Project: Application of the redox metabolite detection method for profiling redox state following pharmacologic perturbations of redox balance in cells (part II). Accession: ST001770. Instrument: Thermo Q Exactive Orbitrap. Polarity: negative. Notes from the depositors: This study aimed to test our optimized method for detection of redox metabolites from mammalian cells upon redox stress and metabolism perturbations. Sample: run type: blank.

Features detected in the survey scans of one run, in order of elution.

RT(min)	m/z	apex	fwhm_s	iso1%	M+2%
14.52	164.940	2.3e4	24	-	-
14.52	133.985	2.1e4	42	-	-
14.52	125.061	2.0e4	22	-	-
14.52	149.061	1.8e4	9	-	-
14.52	416.842	1.7e4	18	-	-
14.52	312.915	1.7e4	24	-	-
14.56	322.899	2.2e4	20	-	-
14.56	213.143	2.1e4	20	-	-
14.56	250.153	2.1e4	25	-	-
14.56	223.925	1.7e4	5	-	-
14.59	282.907	3.7e4	19	-	-
14.59	143.035	2.6e4	11	-	-
14.59	134.982	2.1e4	13	-	-
14.59	153.031	1.7e4	26	-	-
14.59	259.920	1.6e4	14	-	-
14.59	322.919	1.5e4	11	-	-
14.63	254.926	3.1e4	4	-	-
14.63	305.994	2.2e4	15	-	-
14.63	192.976	2.0e4	31	-	-
14.63	194.940	1.9e4	15	-	-
14.63	114.020	1.9e4	66	-	-
14.63	112.986	1.9e4	24	-	-
14.63	126.031	1.8e4	44	-	-
14.63	169.135	1.8e4	13	-	-
14.63	348.875	1.7e4	4	-	-
14.63	232.900	1.7e4	7	-	-
14.66	376.861	3.2e4	18	-	-
14.66	227.072	1.9e4	25	-	-
14.66	210.918	1.7e4	20	-	-
14.66	198.990	1.5e4	11	-	-
14.70	118.942	2.6e4	79	-	-
14.70	170.082	2.5e4	35	-	-
14.70	114.056	2.0e4	13	-	-
14.70	134.973	1.9e4	15	-	-
14.74	306.898	2.7e4	14	-	-
14.74	103.999	2.3e4	50	-	-
14.74	130.096	2.1e4	13	-	-
14.74	166.015	2.0e4	15	-	-
14.74	112.041	1.8e4	13	-	-
14.74	93.018	1.4e4	9	-	-
